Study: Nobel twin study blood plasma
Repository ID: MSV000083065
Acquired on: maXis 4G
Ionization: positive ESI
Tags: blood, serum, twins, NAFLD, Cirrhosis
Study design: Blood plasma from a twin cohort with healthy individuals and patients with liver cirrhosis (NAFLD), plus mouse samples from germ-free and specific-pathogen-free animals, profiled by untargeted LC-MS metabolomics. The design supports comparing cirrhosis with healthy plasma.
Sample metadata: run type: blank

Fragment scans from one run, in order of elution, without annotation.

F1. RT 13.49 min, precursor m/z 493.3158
peaks = {85.0299: 12, 149.0489: 10, 155.0681: 13, 155.1121: 9, 164.9258: 8, 184.0842: 10, 215.1138: 10, 231.0331: 11, 252.0900: 8, 260.1559: 10, 266.1750: 10, 279.1519: 8, 295.1086: 10, 354.8248: 11, 357.7129: 10, 363.1504: 8, 419.4344: 10, 465.2369: 9, 472.7292: 9, 490.8113: 12, 491.2458: 8, 493.3155: 100}

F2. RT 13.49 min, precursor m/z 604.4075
peaks = {113.0612: 21, 119.0852: 25, 122.0208: 25, 179.9983: 23, 194.9964: 21, 195.0737: 23, 226.0450: 22, 228.9995: 25, 282.2780: 29, 297.1359: 42, 309.3351: 41, 310.3040: 45, 322.2526: 28, 323.3046: 26, 325.3263: 21, 393.2368: 36, 427.1540: 25, 443.2099: 24, 447.2532: 29, 601.4902: 45, 602.4789: 36, 604.4021: 100}

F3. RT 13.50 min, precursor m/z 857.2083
peaks = {167.0556: 5, 217.0437: 4, 223.0607: 4, 225.0455: 8, 266.9997: 9, 282.0479: 4, 283.0515: 4, 285.0150: 5, 305.0123: 5, 355.0738: 6, 356.0744: 11, 357.0674: 13, 359.0330: 4, 359.0724: 10, 371.1057: 8, 372.1052: 9, 373.0996: 11, 374.0989: 10, 430.0822: 6, 447.1181: 5, 855.2081: 100, 857.2079: 63}

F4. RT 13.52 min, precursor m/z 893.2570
peaks = {149.0455: 20, 167.0571: 21, 223.0638: 26, 225.0439: 28, 239.0941: 18, 266.9993: 19, 281.0532: 20, 285.0095: 42, 299.0632: 63, 301.0602: 14, 341.0199: 12, 355.0703: 100, 356.0703: 25, 357.0724: 19, 359.0294: 35, 371.1020: 52, 372.1054: 20, 373.0930: 20, 429.0910: 19, 445.1204: 22, 503.1119: 12, 504.1099: 11}

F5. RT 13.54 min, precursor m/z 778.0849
peaks = {184.0743: 7, 225.9276: 4, 243.9377: 4, 245.9402: 4, 248.9216: 2, 297.9318: 3, 315.9399: 3, 338.9390: 2, 429.9547: 3, 432.9329: 3, 439.9887: 2, 449.9613: 4, 561.9722: 6, 579.9805: 2, 693.9034: 2, 693.9894: 100, 694.9943: 11, 696.0036: 5, 735.9619: 3, 736.0401: 25, 737.0353: 5, 778.0902: 9}

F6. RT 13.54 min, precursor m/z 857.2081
peaks = {190.9023: 11, 224.0655: 8, 225.0468: 14, 227.0384: 9, 267.0201: 7, 299.0647: 19, 301.0537: 6, 355.0656: 11, 356.0701: 14, 357.0734: 17, 359.0663: 6, 360.0214: 6, 360.0717: 6, 371.1040: 11, 372.0997: 10, 373.0946: 13, 374.1021: 11, 446.1230: 6, 447.1179: 6, 449.1133: 7, 855.2076: 100, 857.1992: 70}

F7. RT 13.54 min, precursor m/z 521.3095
peaks = {98.0672: 3, 155.0060: 3, 170.0542: 4, 179.0676: 3, 190.9054: 10, 208.9650: 4, 223.0655: 9, 223.1227: 3, 224.0646: 3, 225.0419: 7, 249.2641: 4, 268.0036: 5, 299.0616: 12, 326.9620: 4, 355.1719: 3, 360.0412: 4, 391.2142: 3, 434.0432: 3, 476.4035: 4, 493.7425: 3, 518.3846: 3, 521.3088: 100}

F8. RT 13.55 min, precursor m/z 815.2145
peaks = {147.0668: 10, 149.0446: 22, 167.0570: 23, 184.0747: 65, 221.0870: 12, 225.0429: 13, 239.0965: 45, 240.0975: 10, 281.0504: 11, 285.0122: 18, 299.0622: 62, 300.0646: 15, 355.0708: 100, 356.0722: 35, 357.0691: 21, 359.0260: 19, 373.0864: 14, 429.0963: 13, 503.1079: 11, 504.1112: 9, 729.9700: 10, 813.6765: 11}

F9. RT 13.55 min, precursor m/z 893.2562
peaks = {149.0427: 15, 223.0621: 20, 225.0469: 9, 239.0954: 24, 267.0003: 17, 281.0479: 13, 285.0121: 26, 299.0654: 37, 300.0651: 11, 341.0209: 11, 355.0705: 100, 356.0673: 22, 357.0649: 16, 359.0282: 26, 371.1004: 40, 372.0972: 11, 373.0995: 12, 429.0935: 22, 445.1224: 32, 446.1230: 13, 503.1074: 14, 504.1079: 11}

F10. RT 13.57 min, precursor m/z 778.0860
peaks = {149.0483: 4, 184.0763: 14, 225.9312: 6, 235.9811: 4, 243.9417: 4, 283.0285: 5, 284.8183: 4, 297.9279: 9, 317.9448: 4, 355.0771: 4, 409.9441: 5, 429.9508: 6, 449.9625: 5, 541.9658: 6, 561.9721: 7, 693.9948: 100, 694.9979: 21, 695.9910: 5, 736.0389: 68, 737.0464: 7, 774.6035: 4, 778.0779: 11}

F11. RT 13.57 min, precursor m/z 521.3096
peaks = {85.0651: 3, 121.0150: 5, 135.0993: 3, 149.0484: 3, 167.0516: 3, 171.0138: 3, 175.0583: 3, 179.1369: 3, 190.9035: 12, 223.0659: 13, 225.0484: 9, 281.0502: 4, 282.0557: 4, 291.9702: 3, 299.0637: 15, 300.0627: 10, 308.8453: 3, 393.2963: 3, 461.2138: 3, 477.4039: 4, 519.3032: 5, 521.3102: 100}

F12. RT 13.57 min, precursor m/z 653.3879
peaks = {80.9455: 3, 137.0570: 3, 151.0686: 3, 155.0267: 4, 169.0899: 3, 171.0152: 3, 190.9014: 4, 207.1065: 2, 223.0651: 3, 225.9011: 2, 227.0896: 5, 253.1111: 3, 285.0062: 2, 357.1641: 2, 426.9910: 2, 493.2831: 3, 537.1263: 2, 539.3170: 3, 545.1759: 3, 650.4235: 3, 651.3692: 3, 653.3903: 100}

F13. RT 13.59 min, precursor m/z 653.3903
peaks = {80.9464: 3, 111.1192: 4, 113.0991: 3, 134.9925: 2, 137.0093: 4, 153.0074: 3, 177.1104: 3, 183.0620: 2, 198.0825: 5, 202.0504: 3, 287.1179: 4, 353.9673: 3, 383.2202: 2, 403.1820: 3, 403.2323: 3, 432.2002: 2, 436.1311: 3, 519.3302: 3, 523.2867: 3, 570.1624: 2, 651.3215: 2, 653.3871: 100}

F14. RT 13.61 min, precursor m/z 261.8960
peaks = {148.9584: 36, 162.9809: 46, 186.0756: 39, 192.8771: 35, 194.8666: 32, 197.9598: 42, 211.8861: 58, 215.8811: 39, 220.8625: 38, 221.1985: 35, 228.8943: 60, 230.8688: 37, 238.8846: 55, 240.8702: 55, 243.0560: 68, 243.8823: 83, 244.8843: 51, 245.8746: 31, 252.9168: 35, 254.9034: 45, 256.8890: 80, 261.8962: 100}

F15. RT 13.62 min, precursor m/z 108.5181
peaks = {88.0057: 66, 97.0113: 100, 98.0000: 43}

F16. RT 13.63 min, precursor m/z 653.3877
peaks = {111.1160: 3, 137.0146: 4, 139.0333: 4, 147.0047: 3, 155.0666: 3, 190.9990: 3, 194.0543: 3, 210.0779: 3, 212.8270: 3, 218.0574: 3, 225.0486: 3, 257.1437: 3, 321.1365: 3, 322.2474: 3, 344.1767: 3, 367.1803: 3, 378.4197: 4, 403.1831: 3, 419.1897: 7, 464.0136: 3, 633.4889: 3, 653.3868: 100}

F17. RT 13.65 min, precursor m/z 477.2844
peaks = {103.0397: 3, 113.0568: 3, 127.0364: 3, 137.0089: 3, 138.9879: 3, 142.9400: 3, 171.0113: 3, 176.0689: 3, 251.0503: 3, 251.1751: 4, 255.1208: 5, 263.0953: 3, 269.0102: 3, 305.8168: 3, 311.8968: 4, 363.1808: 4, 365.1638: 8, 419.2327: 4, 474.9923: 3, 475.3058: 5, 475.4065: 17, 477.2841: 100}

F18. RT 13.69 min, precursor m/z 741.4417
peaks = {184.0734: 13, 186.9710: 6, 190.8960: 7, 233.1100: 7, 249.1065: 7, 253.1051: 6, 284.1750: 6, 285.0136: 7, 303.2212: 6, 315.1382: 6, 343.1762: 7, 356.0700: 10, 405.8615: 6, 433.3123: 8, 531.4666: 5, 562.7044: 5, 603.5433: 6, 615.9495: 5, 663.4983: 9, 697.0325: 6, 738.6121: 6, 741.4388: 100}

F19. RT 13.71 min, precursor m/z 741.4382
peaks = {123.0827: 6, 137.0630: 6, 149.0456: 6, 161.0972: 5, 167.0565: 11, 184.0769: 17, 190.8994: 6, 225.7374: 7, 237.1132: 6, 267.0002: 7, 284.1208: 5, 288.0057: 6, 309.1672: 6, 311.2281: 9, 362.2544: 6, 374.0798: 6, 416.0258: 6, 471.9510: 7, 482.7104: 6, 503.0996: 8, 587.3677: 5, 741.4396: 100}

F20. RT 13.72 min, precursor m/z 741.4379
peaks = {109.1003: 13, 111.0862: 6, 123.0434: 13, 184.0734: 18, 190.8988: 7, 229.1028: 9, 238.8905: 9, 239.0924: 9, 239.1264: 6, 299.0679: 11, 305.1342: 7, 310.9609: 7, 319.1938: 7, 327.1365: 7, 357.0847: 8, 362.2039: 6, 415.0287: 9, 419.0953: 8, 491.2423: 7, 505.1101: 9, 599.5027: 7, 741.4416: 100}

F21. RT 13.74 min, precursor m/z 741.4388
peaks = {133.0250: 7, 180.0037: 8, 184.0740: 16, 185.0821: 8, 221.1094: 8, 239.0950: 8, 239.1260: 9, 249.0693: 7, 281.0534: 14, 299.0585: 29, 301.2042: 7, 309.1668: 8, 359.0744: 6, 371.0885: 10, 392.9228: 6, 425.7302: 8, 451.2121: 7, 493.8518: 7, 676.8801: 8, 696.9941: 7, 698.9902: 7, 741.4409: 100}

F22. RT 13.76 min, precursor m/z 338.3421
peaks = {109.1038: 13, 111.0831: 9, 114.0919: 17, 116.0794: 15, 121.0666: 13, 128.0969: 10, 136.1252: 10, 137.1282: 11, 149.0261: 11, 149.1219: 10, 161.0735: 9, 198.9449: 16, 205.0852: 9, 212.2023: 11, 237.0490: 14, 253.9092: 9, 279.2036: 10, 281.0924: 11, 304.2973: 9, 321.3151: 18, 323.2997: 10, 338.3380: 100}

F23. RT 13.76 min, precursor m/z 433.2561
peaks = {89.0578: 10, 113.0607: 9, 115.9655: 14, 119.0920: 11, 137.1303: 9, 149.1326: 9, 151.0767: 14, 156.0388: 10, 162.1142: 10, 167.0657: 11, 167.1138: 9, 191.9076: 9, 198.9829: 11, 269.1389: 11, 273.1063: 12, 274.1498: 20, 348.8264: 10, 365.0393: 13, 394.8603: 11, 407.9991: 13, 431.3026: 14, 433.2563: 100}

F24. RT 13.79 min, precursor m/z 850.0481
peaks = {184.0729: 3, 245.9381: 3, 299.9267: 4, 319.9282: 2, 339.9532: 2, 543.9578: 2, 563.9684: 5, 655.9718: 2, 675.9887: 4, 808.0013: 100, 808.9994: 22, 810.0030: 3, 850.0439: 12}

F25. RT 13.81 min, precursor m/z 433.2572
peaks = {85.1015: 8, 99.1170: 10, 137.0636: 7, 143.0151: 7, 154.9942: 8, 169.0807: 7, 171.1058: 8, 183.0473: 10, 207.1721: 11, 213.9894: 7, 223.1125: 7, 233.1607: 10, 239.9802: 11, 264.8811: 7, 265.1002: 8, 265.1569: 9, 345.1533: 8, 363.1620: 15, 373.1830: 8, 388.3189: 8, 388.7827: 10, 433.2569: 100}

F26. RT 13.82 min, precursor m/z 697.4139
peaks = {117.0581: 3, 119.0839: 3, 123.0457: 5, 137.0610: 3, 149.0449: 4, 172.9738: 3, 190.9030: 4, 193.1440: 4, 194.9950: 5, 208.9137: 5, 223.0678: 3, 223.1743: 3, 225.0493: 5, 226.1564: 3, 271.1481: 5, 309.0940: 4, 333.2225: 4, 349.1910: 3, 376.9653: 3, 430.8952: 3, 595.5312: 3, 697.4123: 100}

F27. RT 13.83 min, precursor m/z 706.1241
peaks = {171.0140: 21, 184.0722: 24, 190.9052: 11, 195.1020: 12, 199.0240: 10, 216.9537: 10, 223.9389: 13, 241.9479: 11, 299.0610: 15, 313.1271: 11, 313.9471: 14, 347.1564: 11, 359.1656: 13, 367.0115: 11, 404.7243: 11, 447.9531: 17, 467.9616: 10, 579.9855: 100, 580.9771: 13, 622.0340: 35, 664.0606: 15, 664.1010: 18}

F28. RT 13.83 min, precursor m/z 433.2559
peaks = {80.9481: 7, 82.9461: 6, 89.9352: 6, 93.0661: 6, 99.0440: 5, 144.9857: 5, 147.0538: 5, 155.0668: 7, 185.0724: 5, 190.8531: 5, 193.9615: 6, 204.0468: 7, 218.1790: 5, 263.2126: 5, 288.1050: 6, 291.0270: 5, 297.1086: 5, 314.1001: 7, 344.0190: 6, 350.7556: 6, 389.7819: 5, 433.2605: 100}

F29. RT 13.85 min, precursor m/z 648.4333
peaks = {90.0620: 25, 114.0709: 25, 117.0857: 18, 118.0776: 19, 137.0546: 17, 139.0343: 26, 178.9627: 22, 190.9085: 39, 191.0104: 17, 191.1266: 17, 246.8910: 18, 262.2535: 28, 268.9846: 21, 299.2849: 17, 300.7863: 18, 350.2682: 19, 353.1505: 18, 371.2310: 18, 411.1746: 19, 602.0038: 18, 608.4205: 18, 648.4362: 100}

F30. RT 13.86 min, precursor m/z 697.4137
peaks = {123.0418: 5, 125.0951: 4, 139.0787: 3, 169.0882: 3, 177.0948: 3, 190.9085: 14, 208.9128: 4, 214.1557: 3, 221.0841: 3, 228.0219: 4, 228.9990: 3, 357.1669: 4, 399.2714: 3, 463.2151: 3, 507.2604: 3, 532.0208: 3, 551.2942: 3, 577.2382: 3, 694.3991: 3, 695.3931: 5, 695.5472: 4, 697.4136: 100}

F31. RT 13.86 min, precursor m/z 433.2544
peaks = {97.0652: 7, 107.9687: 4, 118.0893: 4, 124.0866: 5, 125.0359: 4, 152.0845: 6, 169.1445: 5, 181.0254: 5, 209.0878: 4, 229.0459: 6, 243.0902: 7, 293.0425: 5, 297.0719: 5, 317.1772: 6, 318.1758: 4, 320.2413: 4, 321.1295: 7, 331.1374: 5, 374.0471: 4, 379.1144: 5, 395.0313: 5, 433.2584: 100}

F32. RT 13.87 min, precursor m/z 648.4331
peaks = {80.9455: 16, 82.9459: 23, 89.0627: 20, 123.9566: 15, 137.0588: 20, 147.0849: 20, 180.8733: 18, 203.0974: 31, 223.0654: 21, 240.1220: 14, 253.1081: 16, 310.2057: 17, 359.1657: 19, 375.0946: 16, 386.2247: 21, 386.8165: 14, 422.2899: 17, 476.6712: 23, 557.7091: 19, 559.3801: 14, 645.4573: 14, 648.4348: 100}

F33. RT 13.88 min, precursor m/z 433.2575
peaks = {80.9454: 8, 91.0556: 7, 99.0427: 9, 123.0823: 7, 125.0779: 8, 128.0202: 9, 139.9935: 8, 146.9416: 8, 151.0049: 9, 153.0572: 12, 155.1015: 9, 177.1140: 8, 228.9962: 9, 299.7608: 8, 304.9751: 10, 308.2962: 8, 312.9742: 9, 397.2888: 8, 413.2497: 7, 424.7949: 14, 431.3653: 14, 433.2550: 100}

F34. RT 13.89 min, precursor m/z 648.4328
peaks = {89.0606: 40, 109.0258: 21, 139.0601: 20, 184.0671: 20, 193.0091: 21, 198.8636: 22, 211.0558: 23, 220.8444: 21, 235.0942: 27, 251.9268: 25, 303.2293: 28, 307.1524: 25, 311.1461: 21, 312.1225: 20, 324.8026: 40, 462.2189: 21, 519.6614: 28, 566.6254: 23, 586.9795: 30, 602.6021: 20, 632.8130: 21, 648.4354: 100}

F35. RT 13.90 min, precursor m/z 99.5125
peaks = {76.9332: 2, 78.9982: 4, 83.0480: 3, 88.0044: 35, 89.0008: 14, 97.0102: 100, 97.9825: 3, 98.0064: 7}

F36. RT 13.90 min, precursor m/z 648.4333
peaks = {80.9472: 23, 139.0728: 20, 147.0833: 16, 181.0839: 16, 190.9043: 22, 197.0249: 19, 216.0600: 17, 267.0028: 22, 277.2147: 16, 282.2735: 16, 284.8249: 19, 295.1501: 15, 308.8713: 16, 315.1350: 24, 320.9465: 16, 322.2485: 20, 333.3241: 20, 351.1765: 15, 519.9098: 20, 603.4005: 17, 646.5179: 25, 648.4282: 100}

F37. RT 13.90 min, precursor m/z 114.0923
peaks = {90.0015: 12, 97.0082: 15, 99.0049: 17, 108.0097: 11, 111.0364: 8, 114.0897: 100}

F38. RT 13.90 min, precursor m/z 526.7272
peaks = {179.9005: 13, 190.9039: 100, 192.8270: 13, 194.0899: 10, 194.1553: 11, 211.0921: 8, 215.0706: 9, 217.0857: 9, 223.0632: 9, 223.0837: 13, 249.0858: 11, 268.2647: 9, 283.0724: 9, 298.0841: 9, 301.8492: 10, 318.7762: 9, 350.1664: 9, 363.0128: 11, 484.7272: 10, 489.3998: 8, 495.8439: 10, 524.3249: 11}

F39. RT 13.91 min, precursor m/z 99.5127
peaks = {79.0000: 6, 79.9956: 10, 80.9407: 10, 83.9995: 17, 88.0036: 84, 88.1224: 9, 92.9358: 7, 93.0026: 20, 97.0104: 100, 98.0087: 19}

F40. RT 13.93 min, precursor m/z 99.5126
peaks = {78.9988: 5, 80.9413: 3, 88.0039: 39, 89.0032: 10, 90.0049: 9, 96.9416: 4, 97.0100: 100, 97.9550: 5, 98.0076: 22}

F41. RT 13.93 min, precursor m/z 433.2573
peaks = {80.9472: 6, 90.9771: 6, 140.0668: 7, 153.0884: 7, 169.1289: 6, 177.0904: 8, 193.1229: 8, 218.9711: 6, 221.1143: 5, 226.8817: 6, 229.1518: 7, 282.8926: 9, 282.9479: 6, 283.1072: 11, 298.9235: 9, 339.1484: 7, 344.2693: 8, 376.2881: 6, 377.1821: 11, 407.2964: 8, 431.1988: 6, 433.2596: 100}

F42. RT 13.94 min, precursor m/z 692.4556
peaks = {123.0440: 22, 162.9051: 20, 172.0047: 18, 177.0900: 18, 190.9001: 96, 192.9027: 19, 193.0836: 37, 198.1458: 21, 209.0735: 21, 228.0236: 20, 237.1181: 25, 263.9147: 25, 265.1409: 20, 271.1134: 39, 313.1898: 20, 357.1979: 19, 364.7744: 20, 380.7231: 19, 411.2056: 20, 435.2486: 19, 524.4323: 19, 692.4561: 100}

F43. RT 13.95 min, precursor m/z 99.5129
peaks = {76.9334: 5, 78.9985: 8, 83.0481: 7, 88.0043: 35, 88.0881: 4, 89.0042: 14, 97.0098: 100, 98.0092: 6}

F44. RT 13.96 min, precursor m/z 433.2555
peaks = {85.1029: 6, 93.0711: 8, 95.0221: 8, 137.0553: 8, 137.0975: 7, 169.0765: 6, 188.1235: 7, 199.0567: 6, 223.0920: 6, 228.1031: 6, 235.0324: 7, 271.0487: 8, 319.1016: 7, 321.1357: 6, 361.2417: 11, 372.9068: 7, 397.1078: 8, 402.2872: 8, 431.1194: 6, 431.2639: 8, 431.3978: 7, 433.2573: 100}

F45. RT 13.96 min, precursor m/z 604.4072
peaks = {101.0615: 60, 148.9487: 24, 153.0908: 25, 157.1021: 23, 162.1019: 35, 166.0840: 24, 178.9656: 25, 178.9983: 25, 192.9841: 23, 196.7674: 32, 199.0572: 36, 228.1505: 23, 251.0913: 31, 279.1502: 24, 313.1348: 23, 325.1651: 24, 403.2002: 24, 487.2299: 24, 601.3228: 27, 601.4734: 31, 602.4956: 40, 604.4108: 100}

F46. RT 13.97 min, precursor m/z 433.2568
peaks = {80.9486: 8, 110.8695: 9, 116.0612: 10, 139.0457: 9, 140.0027: 7, 171.1000: 10, 175.0304: 8, 178.1157: 9, 184.8857: 7, 190.9006: 7, 211.0947: 10, 216.1359: 7, 267.0798: 8, 273.0979: 9, 280.8993: 9, 283.1177: 14, 315.1956: 8, 351.1696: 9, 382.9615: 9, 393.0007: 7, 399.3235: 10, 433.2577: 100}

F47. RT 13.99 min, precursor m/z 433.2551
peaks = {96.9232: 5, 107.0861: 10, 107.9693: 6, 115.0753: 5, 119.0873: 7, 179.0379: 7, 191.9030: 7, 211.0759: 6, 213.0385: 6, 226.0388: 12, 232.1112: 6, 269.2262: 9, 311.2829: 7, 344.3455: 6, 416.1862: 6, 417.1304: 5, 420.0286: 7, 425.7839: 7, 431.2693: 6, 431.3010: 12, 431.3576: 7, 433.2537: 100}

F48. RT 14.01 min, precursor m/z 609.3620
peaks = {111.0092: 2, 113.0614: 2, 155.0280: 2, 169.0499: 2, 170.0541: 2, 190.8988: 2, 195.0655: 2, 230.8549: 2, 240.8389: 2, 255.1218: 2, 259.0287: 2, 280.6975: 2, 290.0902: 2, 308.2994: 2, 317.0124: 2, 328.9512: 2, 341.1285: 2, 356.0703: 2, 370.2910: 2, 483.9446: 2, 607.3557: 2, 609.3636: 100}

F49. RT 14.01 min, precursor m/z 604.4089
peaks = {118.0847: 17, 149.0569: 18, 151.1178: 18, 172.9627: 19, 176.9881: 21, 179.0058: 24, 197.0083: 24, 229.0045: 17, 239.1161: 18, 263.1154: 18, 271.1159: 24, 271.1559: 21, 276.8092: 19, 277.2272: 19, 341.1502: 21, 357.1550: 22, 397.0564: 17, 397.3326: 17, 448.8844: 25, 522.2592: 19, 601.4813: 22, 604.4030: 100}

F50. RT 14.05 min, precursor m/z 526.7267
peaks = {80.9502: 10, 132.9874: 8, 190.9029: 100, 191.9061: 26, 199.0448: 10, 206.9487: 14, 208.9119: 23, 210.0204: 9, 210.9035: 15, 217.9948: 14, 228.9916: 10, 267.2880: 9, 268.2701: 21, 270.2606: 8, 282.2800: 37, 283.1221: 15, 300.3107: 10, 384.3980: 15, 466.8842: 9, 493.1185: 8, 523.3088: 24, 523.5077: 9}

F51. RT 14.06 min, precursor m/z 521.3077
peaks = {147.0671: 3, 149.0438: 3, 155.0289: 3, 167.0562: 3, 190.9048: 13, 191.9060: 3, 195.0998: 2, 208.9141: 4, 209.0141: 2, 223.0680: 5, 225.0448: 4, 227.0455: 2, 227.1304: 2, 239.0910: 3, 268.2711: 3, 271.1123: 2, 282.2798: 9, 299.0655: 7, 300.0677: 2, 363.1749: 2, 519.2530: 6, 521.3089: 100}

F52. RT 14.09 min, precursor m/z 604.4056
peaks = {107.0873: 29, 117.9610: 24, 123.0452: 43, 150.0985: 26, 165.0897: 27, 197.0109: 34, 210.0828: 24, 241.0671: 32, 253.1118: 32, 287.2158: 29, 323.3064: 24, 333.3502: 32, 344.7831: 30, 387.2085: 25, 399.1414: 25, 437.2073: 28, 520.0055: 27, 571.5378: 27, 583.0421: 27, 601.2852: 24, 601.4849: 40, 602.4834: 100}

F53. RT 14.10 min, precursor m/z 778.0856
peaks = {175.9897: 3, 184.0700: 4, 190.9018: 2, 215.9678: 2, 223.9364: 2, 228.9073: 3, 235.9769: 3, 243.9445: 4, 246.9213: 4, 248.9166: 4, 297.9313: 2, 317.9409: 5, 338.9347: 2, 429.9570: 5, 449.9625: 4, 561.9722: 5, 579.9911: 5, 693.9905: 100, 694.9957: 19, 736.0356: 41, 737.0504: 6, 778.0903: 17}

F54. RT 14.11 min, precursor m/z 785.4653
peaks = {87.0564: 3, 97.0665: 6, 98.9836: 4, 124.9997: 5, 184.0735: 100, 185.0778: 10, 190.9059: 11, 229.0074: 4, 270.1440: 5, 292.9656: 3, 299.0610: 4, 323.1474: 4, 403.2332: 5, 428.2201: 4, 445.2366: 4, 459.8642: 4, 476.3263: 4, 496.3411: 4, 509.2354: 3, 672.6153: 4, 782.5948: 5, 785.4556: 25}

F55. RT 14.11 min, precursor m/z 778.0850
peaks = {115.0740: 3, 184.0759: 5, 190.9042: 3, 243.9465: 2, 245.9368: 2, 246.9238: 4, 297.9353: 4, 317.9391: 5, 389.9331: 4, 409.9426: 3, 429.9579: 2, 449.9657: 4, 541.9636: 5, 561.9756: 6, 579.9871: 3, 693.9919: 100, 694.9950: 13, 736.0386: 44, 737.0412: 6, 738.0328: 3, 774.6144: 3, 778.0856: 8}

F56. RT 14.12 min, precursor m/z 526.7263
peaks = {80.9473: 11, 118.0890: 10, 137.0654: 13, 167.8590: 14, 176.9882: 13, 181.0875: 10, 182.9506: 12, 190.9009: 100, 191.9054: 22, 198.0312: 10, 229.0895: 12, 239.1263: 17, 240.1226: 10, 263.7941: 10, 268.2657: 20, 295.1626: 11, 295.1888: 11, 324.1488: 11, 390.1483: 12, 407.2104: 11, 437.8308: 13, 481.9011: 12}

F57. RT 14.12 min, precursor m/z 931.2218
peaks = {83.0486: 16, 199.1354: 15, 229.0272: 18, 284.8131: 15, 287.0027: 20, 312.1543: 19, 324.9997: 23, 355.0721: 17, 356.2012: 17, 357.0688: 32, 357.1609: 15, 360.0291: 16, 371.1076: 27, 373.1041: 30, 374.1180: 17, 375.0954: 18, 431.0834: 19, 445.1214: 16, 448.1161: 21, 481.0398: 19, 929.2228: 100, 931.2309: 83}

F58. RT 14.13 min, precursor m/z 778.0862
peaks = {80.9473: 7, 139.0745: 2, 164.9609: 4, 184.0740: 7, 190.9067: 2, 223.0704: 3, 233.9842: 3, 243.9432: 6, 244.9236: 3, 245.9397: 3, 255.0213: 2, 321.2129: 2, 429.9446: 4, 541.9803: 3, 561.9600: 4, 693.9905: 100, 694.9868: 15, 736.0399: 36, 737.0452: 8, 738.0310: 3, 778.0833: 15}

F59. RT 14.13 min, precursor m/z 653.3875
peaks = {97.0989: 2, 101.0571: 2, 108.0863: 2, 170.0615: 2, 175.0114: 2, 183.1001: 3, 190.9033: 4, 207.1193: 3, 211.0986: 2, 223.0861: 2, 245.1443: 3, 314.8991: 2, 403.2224: 3, 407.3040: 2, 452.3614: 2, 458.8079: 2, 483.2531: 3, 487.4366: 2, 531.2289: 3, 541.2439: 2, 651.5215: 3, 653.3859: 100}

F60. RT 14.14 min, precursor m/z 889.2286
peaks = {149.0452: 19, 167.0582: 67, 207.0309: 23, 221.0902: 20, 225.0452: 47, 226.0458: 16, 239.0973: 72, 268.9856: 16, 281.0505: 25, 283.0293: 22, 299.0619: 100, 355.0697: 61, 356.0674: 29, 357.0699: 29, 359.0247: 40, 360.0201: 19, 429.0901: 71, 430.0894: 33, 431.0858: 20, 503.1122: 24, 723.5067: 16, 843.9828: 68}

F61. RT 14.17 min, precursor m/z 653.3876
peaks = {137.0562: 4, 146.9416: 2, 166.9537: 3, 175.1324: 3, 181.0793: 2, 188.8968: 2, 209.0774: 4, 215.0850: 3, 227.0925: 4, 243.0831: 4, 277.8122: 3, 295.1144: 2, 315.1421: 4, 326.7546: 3, 328.1464: 3, 336.2274: 2, 347.9233: 2, 350.1761: 2, 404.1866: 3, 514.9876: 2, 651.3610: 2, 653.3895: 100}

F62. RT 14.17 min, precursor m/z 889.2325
peaks = {147.0650: 19, 149.0455: 30, 167.0565: 30, 221.0894: 20, 225.0477: 54, 227.0465: 14, 239.0958: 54, 240.0977: 14, 266.9992: 14, 281.0478: 17, 283.0349: 20, 285.0085: 14, 299.0625: 66, 344.9778: 13, 355.0714: 92, 356.0792: 24, 357.0721: 12, 359.0285: 36, 429.0932: 100, 430.0936: 18, 431.0895: 29, 843.9980: 29}

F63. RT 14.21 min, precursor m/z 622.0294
peaks = {190.8989: 4, 208.9116: 3, 212.9169: 5, 227.9285: 6, 245.9357: 9, 247.9317: 5, 255.1210: 4, 268.9227: 4, 269.9317: 4, 270.9214: 5, 285.0632: 4, 285.1311: 3, 290.9330: 3, 309.9493: 4, 312.9318: 3, 329.9552: 6, 455.9859: 4, 475.9845: 6, 477.9868: 8, 540.0035: 14, 558.0045: 5, 622.0297: 100}
